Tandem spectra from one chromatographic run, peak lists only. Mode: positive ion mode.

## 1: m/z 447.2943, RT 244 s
mz = 126.087 rel = 2
mz = 128.070 rel = 5
mz = 131.088 rel = 2
mz = 156.102 rel = 2
mz = 159.079 rel = 2
mz = 161.136 rel = 2
mz = 210.124 rel = 2
mz = 255.180 rel = 2
mz = 269.122 rel = 2
mz = 271.203 rel = 2
mz = 346.100 rel = 2
mz = 346.197 rel = 2
mz = 388.167 rel = 2
mz = 388.228 rel = 2
mz = 389.035 rel = 2
mz = 414.267 rel = 2
mz = 424.104 rel = 2
mz = 427.305 rel = 2
mz = 428.315 rel = 50
mz = 429.275 rel = 2
mz = 429.320 rel = 15
mz = 430.327 rel = 6
mz = 445.204 rel = 2
mz = 447.292 rel = 100

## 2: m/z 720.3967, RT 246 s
mz = 83.049 rel = 7
mz = 87.046 rel = 8
mz = 93.070 rel = 7
mz = 124.081 rel = 9
mz = 131.072 rel = 15
mz = 142.092 rel = 7
mz = 177.118 rel = 18
mz = 182.109 rel = 8
mz = 219.142 rel = 17
mz = 267.935 rel = 12
mz = 270.137 rel = 8
mz = 271.174 rel = 7
mz = 271.797 rel = 12
mz = 273.011 rel = 7
mz = 309.159 rel = 8
mz = 324.162 rel = 7
mz = 344.857 rel = 7
mz = 367.263 rel = 11
mz = 384.225 rel = 9
mz = 402.215 rel = 7
mz = 449.311 rel = 8
mz = 452.737 rel = 8
mz = 455.226 rel = 8
mz = 526.648 rel = 8
mz = 551.165 rel = 8
mz = 579.862 rel = 7
mz = 595.368 rel = 7
mz = 596.286 rel = 8
mz = 614.297 rel = 8
mz = 620.321 rel = 7
mz = 644.524 rel = 11
mz = 656.746 rel = 9
mz = 699.250 rel = 10
mz = 706.278 rel = 8
mz = 713.453 rel = 7
mz = 720.403 rel = 100

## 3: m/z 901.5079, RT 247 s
mz = 107.087 rel = 16
mz = 131.087 rel = 17
mz = 133.102 rel = 36
mz = 143.085 rel = 15
mz = 147.083 rel = 20
mz = 149.096 rel = 15
mz = 153.135 rel = 14
mz = 193.093 rel = 18
mz = 201.130 rel = 32
mz = 207.121 rel = 15
mz = 247.133 rel = 19
mz = 263.174 rel = 17
mz = 309.167 rel = 19
mz = 331.185 rel = 19
mz = 419.246 rel = 13
mz = 465.674 rel = 19
mz = 479.275 rel = 16
mz = 535.903 rel = 14
mz = 557.337 rel = 16
mz = 561.326 rel = 12
mz = 567.341 rel = 12
mz = 627.383 rel = 14
mz = 645.414 rel = 13
mz = 692.721 rel = 17
mz = 698.418 rel = 13
mz = 758.422 rel = 25
mz = 760.421 rel = 20
mz = 776.695 rel = 13
mz = 787.767 rel = 13
mz = 825.524 rel = 12
mz = 868.717 rel = 13
mz = 881.012 rel = 13
mz = 883.503 rel = 22
mz = 884.500 rel = 17
mz = 885.513 rel = 17
mz = 901.509 rel = 100

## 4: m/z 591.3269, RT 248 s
mz = 108.103 rel = 5
mz = 124.079 rel = 4
mz = 133.086 rel = 4
mz = 171.994 rel = 5
mz = 177.113 rel = 13
mz = 178.088 rel = 6
mz = 183.116 rel = 5
mz = 199.133 rel = 5
mz = 221.138 rel = 7
mz = 299.136 rel = 21
mz = 300.143 rel = 9
mz = 333.187 rel = 7
mz = 344.175 rel = 5
mz = 345.172 rel = 10
mz = 346.177 rel = 4
mz = 384.208 rel = 5
mz = 419.221 rel = 5
mz = 424.274 rel = 4
mz = 464.212 rel = 10
mz = 465.218 rel = 6
mz = 466.234 rel = 53
mz = 466.300 rel = 4
mz = 467.240 rel = 18
mz = 469.246 rel = 9
mz = 470.230 rel = 5
mz = 470.271 rel = 13
mz = 482.922 rel = 4
mz = 485.189 rel = 4
mz = 523.270 rel = 4
mz = 525.551 rel = 5
mz = 551.269 rel = 5
mz = 556.820 rel = 5
mz = 569.981 rel = 5
mz = 588.333 rel = 7
mz = 589.299 rel = 17
mz = 591.318 rel = 100

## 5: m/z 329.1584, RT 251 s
mz = 81.032 rel = 4
mz = 113.093 rel = 6
mz = 129.069 rel = 5
mz = 135.077 rel = 6
mz = 138.097 rel = 6
mz = 147.112 rel = 7
mz = 149.045 rel = 4
mz = 172.014 rel = 4
mz = 179.076 rel = 4
mz = 182.105 rel = 11
mz = 205.120 rel = 6
mz = 228.121 rel = 8
mz = 229.097 rel = 6
mz = 236.069 rel = 5
mz = 239.105 rel = 7
mz = 241.017 rel = 5
mz = 247.216 rel = 5
mz = 270.166 rel = 5
mz = 275.199 rel = 3
mz = 283.149 rel = 10
mz = 283.784 rel = 5
mz = 300.906 rel = 5
mz = 317.033 rel = 4
mz = 327.038 rel = 6
mz = 329.159 rel = 100

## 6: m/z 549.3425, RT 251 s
mz = 86.099 rel = 6
mz = 126.090 rel = 7
mz = 134.097 rel = 8
mz = 168.153 rel = 9
mz = 184.114 rel = 9
mz = 199.134 rel = 13
mz = 200.068 rel = 7
mz = 210.102 rel = 12
mz = 225.136 rel = 11
mz = 241.166 rel = 12
mz = 248.155 rel = 6
mz = 271.148 rel = 12
mz = 272.153 rel = 10
mz = 299.177 rel = 62
mz = 300.184 rel = 82
mz = 301.195 rel = 31
mz = 391.868 rel = 8
mz = 424.264 rel = 10
mz = 425.264 rel = 14
mz = 426.223 rel = 8
mz = 426.273 rel = 18
mz = 428.295 rel = 8
mz = 434.190 rel = 7
mz = 457.146 rel = 7
mz = 468.164 rel = 7
mz = 481.174 rel = 7
mz = 490.219 rel = 11
mz = 495.304 rel = 9
mz = 504.033 rel = 7
mz = 507.450 rel = 8
mz = 509.700 rel = 9
mz = 546.305 rel = 10
mz = 547.189 rel = 11
mz = 547.321 rel = 12
mz = 547.665 rel = 8
mz = 549.334 rel = 100

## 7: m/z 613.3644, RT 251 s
mz = 81.033 rel = 10
mz = 87.043 rel = 6
mz = 88.080 rel = 7
mz = 89.059 rel = 6
mz = 103.041 rel = 6
mz = 146.084 rel = 7
mz = 159.114 rel = 6
mz = 175.101 rel = 7
mz = 180.102 rel = 100
mz = 181.106 rel = 19
mz = 190.085 rel = 6
mz = 191.138 rel = 9
mz = 199.129 rel = 11
mz = 224.128 rel = 7
mz = 230.122 rel = 6
mz = 233.104 rel = 6
mz = 304.183 rel = 12
mz = 305.149 rel = 14
mz = 305.185 rel = 26
mz = 309.166 rel = 10
mz = 322.389 rel = 7
mz = 334.154 rel = 7
mz = 344.163 rel = 7
mz = 351.004 rel = 8
mz = 368.695 rel = 6
mz = 373.127 rel = 6
mz = 468.257 rel = 19
mz = 470.268 rel = 9
mz = 474.242 rel = 8
mz = 488.227 rel = 9
mz = 544.938 rel = 7
mz = 558.009 rel = 10
mz = 593.331 rel = 11
mz = 595.370 rel = 8
mz = 610.356 rel = 14
mz = 611.332 rel = 12

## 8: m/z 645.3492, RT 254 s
mz = 95.052 rel = 17
mz = 103.036 rel = 10
mz = 177.112 rel = 27
mz = 180.104 rel = 100
mz = 181.099 rel = 10
mz = 217.120 rel = 10
mz = 220.100 rel = 11
mz = 252.955 rel = 10
mz = 258.149 rel = 12
mz = 265.162 rel = 10
mz = 271.092 rel = 11
mz = 277.161 rel = 11
mz = 305.190 rel = 48
mz = 306.189 rel = 11
mz = 307.202 rel = 13
mz = 308.129 rel = 12
mz = 310.125 rel = 11
mz = 315.110 rel = 11
mz = 330.194 rel = 11
mz = 333.190 rel = 10
mz = 337.144 rel = 10
mz = 377.166 rel = 21
mz = 414.145 rel = 15
mz = 416.205 rel = 10
mz = 430.173 rel = 20
mz = 436.217 rel = 15
mz = 439.274 rel = 11
mz = 525.313 rel = 10
mz = 542.336 rel = 13
mz = 561.267 rel = 13
mz = 582.944 rel = 11
mz = 627.343 rel = 14
mz = 641.838 rel = 14
mz = 642.275 rel = 11
mz = 643.324 rel = 33
mz = 645.355 rel = 48

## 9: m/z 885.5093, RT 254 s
mz = 81.034 rel = 7
mz = 125.064 rel = 7
mz = 128.079 rel = 6
mz = 135.046 rel = 6
mz = 137.077 rel = 6
mz = 145.068 rel = 6
mz = 173.137 rel = 10
mz = 181.105 rel = 6
mz = 283.150 rel = 7
mz = 311.146 rel = 6
mz = 315.162 rel = 7
mz = 343.167 rel = 22
mz = 376.203 rel = 12
mz = 377.207 rel = 12
mz = 378.220 rel = 6
mz = 409.244 rel = 7
mz = 436.219 rel = 6
mz = 449.231 rel = 6
mz = 469.255 rel = 6
mz = 482.962 rel = 6
mz = 501.281 rel = 6
mz = 508.244 rel = 9
mz = 510.255 rel = 10
mz = 633.326 rel = 12
mz = 635.334 rel = 14
mz = 636.348 rel = 10
mz = 637.355 rel = 6
mz = 662.254 rel = 6
mz = 666.648 rel = 7
mz = 670.672 rel = 6
mz = 759.417 rel = 6
mz = 760.439 rel = 23
mz = 761.421 rel = 10
mz = 862.050 rel = 6
mz = 883.495 rel = 43
mz = 885.503 rel = 100

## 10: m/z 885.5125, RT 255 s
mz = 91.057 rel = 6
mz = 95.052 rel = 4
mz = 149.097 rel = 6
mz = 164.071 rel = 4
mz = 174.059 rel = 4
mz = 177.092 rel = 4
mz = 219.139 rel = 4
mz = 237.163 rel = 4
mz = 267.143 rel = 4
mz = 327.195 rel = 4
mz = 343.164 rel = 21
mz = 344.168 rel = 8
mz = 350.225 rel = 5
mz = 373.215 rel = 5
mz = 377.214 rel = 4
mz = 447.311 rel = 4
mz = 468.245 rel = 5
mz = 487.814 rel = 4
mz = 493.285 rel = 4
mz = 510.257 rel = 6
mz = 561.309 rel = 13
mz = 562.313 rel = 6
mz = 633.331 rel = 6
mz = 635.342 rel = 14
mz = 636.349 rel = 11
mz = 637.375 rel = 4
mz = 649.082 rel = 4
mz = 760.424 rel = 23
mz = 761.428 rel = 10
mz = 820.437 rel = 4
mz = 881.480 rel = 6
mz = 882.114 rel = 4
mz = 882.481 rel = 7
mz = 882.940 rel = 6
mz = 883.496 rel = 30
mz = 885.514 rel = 100

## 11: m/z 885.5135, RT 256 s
mz = 133.101 rel = 4
mz = 169.089 rel = 3
mz = 180.100 rel = 2
mz = 183.123 rel = 2
mz = 185.093 rel = 2
mz = 211.132 rel = 2
mz = 229.139 rel = 3
mz = 237.149 rel = 3
mz = 258.139 rel = 2
mz = 343.167 rel = 14
mz = 344.180 rel = 5
mz = 502.318 rel = 3
mz = 509.254 rel = 6
mz = 510.266 rel = 6
mz = 511.274 rel = 5
mz = 516.293 rel = 3
mz = 517.320 rel = 2
mz = 561.307 rel = 2
mz = 562.338 rel = 2
mz = 628.614 rel = 3
mz = 629.761 rel = 2
mz = 635.347 rel = 26
mz = 636.337 rel = 6
mz = 656.134 rel = 2
mz = 686.395 rel = 3
mz = 743.090 rel = 2
mz = 758.415 rel = 3
mz = 760.428 rel = 15
mz = 761.429 rel = 12
mz = 762.421 rel = 2
mz = 770.670 rel = 3
mz = 830.710 rel = 2
mz = 881.499 rel = 3
mz = 882.480 rel = 5
mz = 883.499 rel = 20
mz = 885.513 rel = 100

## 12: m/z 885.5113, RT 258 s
mz = 95.051 rel = 2
mz = 193.125 rel = 2
mz = 211.136 rel = 2
mz = 225.138 rel = 3
mz = 285.199 rel = 2
mz = 318.205 rel = 2
mz = 343.167 rel = 19
mz = 344.169 rel = 4
mz = 378.211 rel = 2
mz = 443.523 rel = 2
mz = 449.035 rel = 2
mz = 450.225 rel = 2
mz = 468.254 rel = 3
mz = 501.286 rel = 2
mz = 502.291 rel = 3
mz = 508.246 rel = 2
mz = 509.247 rel = 3
mz = 510.259 rel = 5
mz = 524.314 rel = 2
mz = 548.293 rel = 2
mz = 567.084 rel = 2
mz = 610.392 rel = 2
mz = 634.335 rel = 2
mz = 635.343 rel = 15
mz = 636.333 rel = 5
mz = 643.409 rel = 2
mz = 674.382 rel = 2
mz = 683.961 rel = 3
mz = 759.430 rel = 2
mz = 760.431 rel = 13
mz = 761.442 rel = 6
mz = 850.332 rel = 2
mz = 855.391 rel = 2
mz = 873.189 rel = 2
mz = 883.491 rel = 15
mz = 885.512 rel = 100

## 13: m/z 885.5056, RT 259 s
mz = 111.080 rel = 3
mz = 123.049 rel = 6
mz = 147.080 rel = 5
mz = 151.079 rel = 3
mz = 157.099 rel = 8
mz = 191.109 rel = 3
mz = 211.125 rel = 5
mz = 247.135 rel = 4
mz = 273.164 rel = 4
mz = 283.150 rel = 3
mz = 299.178 rel = 5
mz = 305.163 rel = 3
mz = 313.147 rel = 3
mz = 315.194 rel = 5
mz = 317.178 rel = 4
mz = 343.165 rel = 24
mz = 344.173 rel = 3
mz = 377.208 rel = 5
mz = 390.230 rel = 5
mz = 439.272 rel = 5
mz = 468.245 rel = 5
mz = 508.258 rel = 3
mz = 510.262 rel = 6
mz = 517.282 rel = 3
mz = 561.287 rel = 4
mz = 562.299 rel = 4
mz = 635.343 rel = 24
mz = 636.354 rel = 16
mz = 637.340 rel = 4
mz = 743.427 rel = 3
mz = 760.432 rel = 34
mz = 761.398 rel = 4
mz = 761.434 rel = 5
mz = 883.367 rel = 4
mz = 883.498 rel = 30
mz = 885.509 rel = 100

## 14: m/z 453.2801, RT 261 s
mz = 81.034 rel = 67
mz = 126.092 rel = 74
mz = 144.089 rel = 98
mz = 156.074 rel = 67
mz = 158.107 rel = 71
mz = 172.117 rel = 74
mz = 180.068 rel = 62
mz = 186.053 rel = 88
mz = 188.060 rel = 79
mz = 197.104 rel = 55
mz = 209.156 rel = 86
mz = 213.076 rel = 93
mz = 213.116 rel = 69
mz = 224.177 rel = 64
mz = 233.151 rel = 52
mz = 237.086 rel = 74
mz = 281.232 rel = 67
mz = 289.115 rel = 71
mz = 297.021 rel = 59
mz = 299.160 rel = 100
mz = 327.143 rel = 67
mz = 351.153 rel = 76
mz = 389.150 rel = 57
mz = 390.299 rel = 64
mz = 390.394 rel = 59
mz = 405.135 rel = 55
mz = 410.023 rel = 59
mz = 413.771 rel = 67
mz = 415.266 rel = 79
mz = 417.100 rel = 67
mz = 419.186 rel = 79
mz = 433.184 rel = 55
mz = 439.225 rel = 83
mz = 441.714 rel = 57
mz = 451.229 rel = 81
mz = 451.268 rel = 71

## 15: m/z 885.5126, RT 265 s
mz = 95.087 rel = 3
mz = 123.080 rel = 3
mz = 151.076 rel = 3
mz = 180.103 rel = 3
mz = 197.114 rel = 3
mz = 210.113 rel = 3
mz = 225.165 rel = 2
mz = 284.150 rel = 3
mz = 296.209 rel = 2
mz = 303.158 rel = 2
mz = 307.194 rel = 2
mz = 343.166 rel = 21
mz = 497.379 rel = 3
mz = 501.324 rel = 3
mz = 502.294 rel = 3
mz = 508.245 rel = 4
mz = 509.251 rel = 3
mz = 510.261 rel = 10
mz = 519.310 rel = 3
mz = 561.311 rel = 3
mz = 572.353 rel = 3
mz = 593.344 rel = 3
mz = 595.336 rel = 3
mz = 627.384 rel = 4
mz = 633.343 rel = 6
mz = 634.331 rel = 4
mz = 635.341 rel = 22
mz = 636.341 rel = 9
mz = 637.356 rel = 3
mz = 759.427 rel = 4
mz = 760.426 rel = 22
mz = 761.440 rel = 13
mz = 762.426 rel = 4
mz = 882.489 rel = 3
mz = 883.495 rel = 14
mz = 885.512 rel = 100

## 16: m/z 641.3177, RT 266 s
mz = 89.060 rel = 5
mz = 97.066 rel = 5
mz = 158.101 rel = 3
mz = 202.142 rel = 4
mz = 226.127 rel = 3
mz = 254.103 rel = 4
mz = 271.105 rel = 7
mz = 273.155 rel = 5
mz = 283.061 rel = 3
mz = 301.156 rel = 25
mz = 302.156 rel = 5
mz = 303.130 rel = 10
mz = 303.176 rel = 4
mz = 328.143 rel = 16
mz = 329.158 rel = 3
mz = 330.157 rel = 8
mz = 343.165 rel = 5
mz = 357.227 rel = 4
mz = 362.112 rel = 4
mz = 371.159 rel = 4
mz = 385.188 rel = 3
mz = 401.173 rel = 7
mz = 413.171 rel = 9
mz = 429.168 rel = 19
mz = 430.170 rel = 17
mz = 431.176 rel = 15
mz = 432.195 rel = 6
mz = 452.056 rel = 4
mz = 481.194 rel = 4
mz = 514.137 rel = 4
mz = 516.176 rel = 5
mz = 516.233 rel = 100
mz = 517.240 rel = 23
mz = 518.246 rel = 7
mz = 625.187 rel = 4
mz = 641.317 rel = 66

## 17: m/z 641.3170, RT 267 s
mz = 126.096 rel = 4
mz = 133.091 rel = 3
mz = 175.150 rel = 5
mz = 214.121 rel = 3
mz = 253.098 rel = 4
mz = 257.130 rel = 5
mz = 257.156 rel = 4
mz = 257.811 rel = 4
mz = 273.158 rel = 5
mz = 286.136 rel = 5
mz = 301.155 rel = 35
mz = 302.155 rel = 8
mz = 303.135 rel = 12
mz = 319.142 rel = 3
mz = 325.164 rel = 5
mz = 328.138 rel = 6
mz = 329.150 rel = 12
mz = 357.206 rel = 4
mz = 369.149 rel = 4
mz = 385.186 rel = 5
mz = 401.168 rel = 8
mz = 413.164 rel = 5
mz = 429.169 rel = 20
mz = 430.166 rel = 7
mz = 431.180 rel = 17
mz = 432.188 rel = 4
mz = 442.475 rel = 5
mz = 466.201 rel = 4
mz = 516.236 rel = 100
mz = 517.238 rel = 44
mz = 518.211 rel = 4
mz = 518.246 rel = 7
mz = 613.349 rel = 3
mz = 638.393 rel = 3
mz = 639.299 rel = 5
mz = 641.318 rel = 83

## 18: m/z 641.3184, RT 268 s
mz = 83.086 rel = 4
mz = 89.061 rel = 5
mz = 133.083 rel = 5
mz = 148.062 rel = 4
mz = 168.106 rel = 4
mz = 169.121 rel = 8
mz = 183.119 rel = 6
mz = 185.166 rel = 5
mz = 206.774 rel = 5
mz = 214.089 rel = 4
mz = 228.126 rel = 6
mz = 229.131 rel = 7
mz = 243.151 rel = 4
mz = 256.943 rel = 6
mz = 301.156 rel = 30
mz = 302.160 rel = 9
mz = 328.148 rel = 4
mz = 344.169 rel = 5
mz = 350.155 rel = 4
mz = 386.018 rel = 4
mz = 389.341 rel = 4
mz = 429.168 rel = 18
mz = 430.177 rel = 6
mz = 431.182 rel = 13
mz = 463.266 rel = 5
mz = 502.256 rel = 4
mz = 516.235 rel = 100
mz = 517.238 rel = 25
mz = 518.246 rel = 6
mz = 558.764 rel = 5
mz = 594.126 rel = 4
mz = 600.014 rel = 5
mz = 601.227 rel = 4
mz = 603.146 rel = 5
mz = 608.765 rel = 5
mz = 641.325 rel = 45

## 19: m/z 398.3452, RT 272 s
mz = 86.095 rel = 3
mz = 98.098 rel = 3
mz = 113.096 rel = 3
mz = 120.081 rel = 6
mz = 133.104 rel = 3
mz = 133.969 rel = 5
mz = 149.098 rel = 4
mz = 151.981 rel = 2
mz = 194.078 rel = 2
mz = 210.009 rel = 2
mz = 218.935 rel = 3
mz = 247.934 rel = 3
mz = 260.171 rel = 2
mz = 269.107 rel = 2
mz = 295.925 rel = 2
mz = 301.159 rel = 2
mz = 321.159 rel = 3
mz = 335.991 rel = 3
mz = 342.731 rel = 2
mz = 344.191 rel = 2
mz = 346.960 rel = 3
mz = 354.087 rel = 2
mz = 367.004 rel = 6
mz = 369.115 rel = 2
mz = 377.020 rel = 4
mz = 377.216 rel = 2
mz = 378.010 rel = 3
mz = 378.226 rel = 4
mz = 378.299 rel = 3
mz = 380.271 rel = 2
mz = 382.289 rel = 2
mz = 386.022 rel = 3
mz = 394.044 rel = 3
mz = 396.221 rel = 6
mz = 396.329 rel = 20
mz = 398.343 rel = 100

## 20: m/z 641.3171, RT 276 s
mz = 89.055 rel = 8
mz = 116.063 rel = 9
mz = 126.089 rel = 13
mz = 133.091 rel = 11
mz = 146.095 rel = 13
mz = 157.126 rel = 7
mz = 169.129 rel = 8
mz = 177.112 rel = 7
mz = 192.069 rel = 10
mz = 196.126 rel = 7
mz = 210.110 rel = 7
mz = 227.154 rel = 10
mz = 237.140 rel = 9
mz = 241.133 rel = 10
mz = 255.149 rel = 11
mz = 255.175 rel = 7
mz = 257.130 rel = 9
mz = 273.160 rel = 15
mz = 277.112 rel = 7
mz = 279.787 rel = 13
mz = 301.152 rel = 31
mz = 301.859 rel = 13
mz = 303.136 rel = 15
mz = 303.166 rel = 8
mz = 359.144 rel = 7
mz = 429.161 rel = 16
mz = 430.159 rel = 8
mz = 431.177 rel = 7
mz = 516.236 rel = 82
mz = 517.239 rel = 19
mz = 518.234 rel = 13
mz = 630.830 rel = 7
mz = 638.294 rel = 7
mz = 638.689 rel = 10
mz = 639.370 rel = 10
mz = 641.319 rel = 100

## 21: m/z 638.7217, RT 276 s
mz = 80.054 rel = 8
mz = 89.060 rel = 14
mz = 133.088 rel = 8
mz = 167.138 rel = 9
mz = 177.121 rel = 10
mz = 230.135 rel = 8
mz = 243.157 rel = 8
mz = 245.155 rel = 8
mz = 257.132 rel = 17
mz = 258.136 rel = 9
mz = 269.137 rel = 11
mz = 292.849 rel = 8
mz = 296.171 rel = 8
mz = 301.151 rel = 29
mz = 302.154 rel = 14
mz = 303.139 rel = 10
mz = 303.845 rel = 12
mz = 323.846 rel = 10
mz = 328.136 rel = 12
mz = 328.162 rel = 11
mz = 329.165 rel = 8
mz = 369.083 rel = 8
mz = 387.896 rel = 8
mz = 413.170 rel = 10
mz = 414.174 rel = 9
mz = 415.172 rel = 8
mz = 429.173 rel = 26
mz = 430.162 rel = 11
mz = 431.176 rel = 28
mz = 484.174 rel = 9
mz = 516.232 rel = 100
mz = 517.244 rel = 15
mz = 538.568 rel = 9
mz = 583.310 rel = 10
mz = 595.348 rel = 8
mz = 637.020 rel = 14

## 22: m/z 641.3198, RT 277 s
mz = 133.087 rel = 14
mz = 163.035 rel = 9
mz = 177.112 rel = 13
mz = 194.114 rel = 10
mz = 199.103 rel = 8
mz = 211.032 rel = 8
mz = 228.123 rel = 10
mz = 229.136 rel = 12
mz = 259.080 rel = 10
mz = 269.129 rel = 9
mz = 273.162 rel = 9
mz = 274.165 rel = 10
mz = 276.154 rel = 10
mz = 286.187 rel = 10
mz = 290.007 rel = 12
mz = 296.150 rel = 10
mz = 300.173 rel = 12
mz = 301.156 rel = 58
mz = 302.159 rel = 11
mz = 303.143 rel = 18
mz = 314.390 rel = 12
mz = 329.141 rel = 17
mz = 329.193 rel = 12
mz = 339.876 rel = 8
mz = 355.162 rel = 11
mz = 401.172 rel = 9
mz = 429.164 rel = 28
mz = 432.190 rel = 10
mz = 480.210 rel = 8
mz = 516.238 rel = 100
mz = 517.234 rel = 30
mz = 524.225 rel = 8
mz = 530.648 rel = 10
mz = 639.050 rel = 13
mz = 639.305 rel = 36
mz = 641.320 rel = 66

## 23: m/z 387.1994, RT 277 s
mz = 119.084 rel = 3
mz = 123.003 rel = 5
mz = 141.072 rel = 4
mz = 157.058 rel = 4
mz = 170.114 rel = 3
mz = 173.118 rel = 4
mz = 175.077 rel = 4
mz = 187.114 rel = 7
mz = 193.119 rel = 4
mz = 198.104 rel = 5
mz = 199.107 rel = 5
mz = 205.076 rel = 3
mz = 207.173 rel = 4
mz = 228.123 rel = 3
mz = 237.179 rel = 4
mz = 241.148 rel = 4
mz = 253.113 rel = 4
mz = 293.156 rel = 4
mz = 307.183 rel = 3
mz = 315.093 rel = 4
mz = 319.222 rel = 4
mz = 321.158 rel = 3
mz = 326.215 rel = 4
mz = 340.167 rel = 4
mz = 341.196 rel = 11
mz = 342.210 rel = 4
mz = 343.163 rel = 7
mz = 344.215 rel = 5
mz = 351.151 rel = 3
mz = 367.018 rel = 3
mz = 368.270 rel = 9
mz = 369.243 rel = 4
mz = 371.208 rel = 7
mz = 385.255 rel = 4
mz = 385.286 rel = 9
mz = 387.201 rel = 100

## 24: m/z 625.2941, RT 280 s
mz = 245.938 rel = 4
mz = 393.974 rel = 3
mz = 475.997 rel = 3
mz = 477.991 rel = 4
mz = 540.007 rel = 11
mz = 558.017 rel = 3
mz = 622.029 rel = 100
mz = 623.033 rel = 24

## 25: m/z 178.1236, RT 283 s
mz = 84.960 rel = 8
mz = 117.076 rel = 12
mz = 119.049 rel = 28
mz = 131.001 rel = 7
mz = 132.070 rel = 6
mz = 136.931 rel = 8
mz = 149.021 rel = 5
mz = 150.034 rel = 4
mz = 178.120 rel = 100

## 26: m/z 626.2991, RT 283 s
mz = 243.940 rel = 4
mz = 245.939 rel = 4
mz = 247.937 rel = 3
mz = 250.910 rel = 3
mz = 269.940 rel = 4
mz = 287.954 rel = 3
mz = 289.945 rel = 4
mz = 343.169 rel = 4
mz = 344.169 rel = 6
mz = 345.181 rel = 7
mz = 423.095 rel = 3
mz = 470.266 rel = 7
mz = 478.002 rel = 3
mz = 540.012 rel = 4
mz = 541.010 rel = 9
mz = 559.017 rel = 3
mz = 593.340 rel = 6
mz = 595.353 rel = 13
mz = 596.347 rel = 4
mz = 622.028 rel = 7
mz = 622.958 rel = 4
mz = 623.030 rel = 100
mz = 624.037 rel = 26

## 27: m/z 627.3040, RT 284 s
mz = 166.088 rel = 6
mz = 183.940 rel = 5
mz = 199.142 rel = 6
mz = 225.140 rel = 6
mz = 225.937 rel = 7
mz = 263.054 rel = 8
mz = 271.145 rel = 10
mz = 285.161 rel = 16
mz = 299.259 rel = 6
mz = 331.192 rel = 7
mz = 343.177 rel = 18
mz = 344.174 rel = 37
mz = 345.183 rel = 54
mz = 363.097 rel = 7
mz = 365.093 rel = 9
mz = 367.082 rel = 9
mz = 405.079 rel = 8
mz = 407.094 rel = 12
mz = 411.087 rel = 6
mz = 425.110 rel = 12
mz = 470.270 rel = 27
mz = 471.271 rel = 16
mz = 532.177 rel = 11
mz = 534.179 rel = 9
mz = 535.183 rel = 7
mz = 542.012 rel = 7
mz = 569.285 rel = 6
mz = 591.339 rel = 5
mz = 593.281 rel = 8
mz = 593.335 rel = 35
mz = 594.339 rel = 21
mz = 595.347 rel = 100
mz = 596.356 rel = 18
mz = 624.034 rel = 100
mz = 625.040 rel = 15
mz = 625.307 rel = 10

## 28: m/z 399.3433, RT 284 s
mz = 74.950 rel = 3
mz = 85.067 rel = 5
mz = 129.056 rel = 5
mz = 133.974 rel = 17
mz = 142.025 rel = 7
mz = 143.036 rel = 4
mz = 162.065 rel = 4
mz = 174.105 rel = 6
mz = 184.125 rel = 4
mz = 185.126 rel = 4
mz = 203.140 rel = 4
mz = 207.122 rel = 3
mz = 216.050 rel = 3
mz = 217.014 rel = 4
mz = 243.099 rel = 4
mz = 257.208 rel = 9
mz = 265.148 rel = 4
mz = 303.237 rel = 6
mz = 315.201 rel = 5
mz = 329.904 rel = 3
mz = 336.297 rel = 4
mz = 339.098 rel = 4
mz = 341.153 rel = 4
mz = 349.306 rel = 5
mz = 355.755 rel = 7
mz = 378.014 rel = 5
mz = 379.228 rel = 3
mz = 381.195 rel = 4
mz = 383.339 rel = 6
mz = 389.001 rel = 3
mz = 390.749 rel = 6
mz = 397.248 rel = 7
mz = 397.281 rel = 3
mz = 397.310 rel = 4
mz = 397.338 rel = 8
mz = 399.346 rel = 100

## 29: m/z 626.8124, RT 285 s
mz = 208.967 rel = 8
mz = 212.914 rel = 11
mz = 243.942 rel = 10
mz = 244.919 rel = 8
mz = 245.938 rel = 17
mz = 246.920 rel = 15
mz = 247.930 rel = 11
mz = 248.931 rel = 8
mz = 269.942 rel = 10
mz = 285.162 rel = 7
mz = 289.945 rel = 9
mz = 331.948 rel = 7
mz = 343.164 rel = 9
mz = 344.170 rel = 17
mz = 345.179 rel = 32
mz = 346.185 rel = 10
mz = 351.961 rel = 8
mz = 353.954 rel = 7
mz = 409.078 rel = 7
mz = 411.063 rel = 7
mz = 413.973 rel = 7
mz = 456.988 rel = 10
mz = 470.264 rel = 18
mz = 476.998 rel = 7
mz = 532.172 rel = 15
mz = 534.167 rel = 13
mz = 540.996 rel = 9
mz = 560.018 rel = 9
mz = 593.341 rel = 17
mz = 594.345 rel = 11
mz = 595.346 rel = 50
mz = 596.347 rel = 7
mz = 623.031 rel = 80
mz = 624.036 rel = 100
mz = 625.033 rel = 14
mz = 625.301 rel = 8

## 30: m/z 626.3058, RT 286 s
mz = 245.937 rel = 5
mz = 247.934 rel = 4
mz = 271.146 rel = 4
mz = 343.166 rel = 6
mz = 344.171 rel = 7
mz = 345.181 rel = 20
mz = 363.100 rel = 3
mz = 407.091 rel = 4
mz = 425.100 rel = 5
mz = 470.264 rel = 14
mz = 471.273 rel = 4
mz = 532.179 rel = 12
mz = 534.175 rel = 8
mz = 536.171 rel = 4
mz = 541.010 rel = 7
mz = 593.332 rel = 7
mz = 595.350 rel = 35
mz = 596.353 rel = 14
mz = 622.032 rel = 5
mz = 623.032 rel = 100
mz = 624.033 rel = 32
mz = 626.309 rel = 3

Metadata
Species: Homo sapiens
Mass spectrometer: maXis
Study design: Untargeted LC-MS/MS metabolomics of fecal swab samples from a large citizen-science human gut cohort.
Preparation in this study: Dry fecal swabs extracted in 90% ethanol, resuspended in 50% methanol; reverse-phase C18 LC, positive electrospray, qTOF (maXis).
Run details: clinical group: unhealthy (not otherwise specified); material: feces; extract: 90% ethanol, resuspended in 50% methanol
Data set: AmericanGut3K dataset
Tags: Fecal
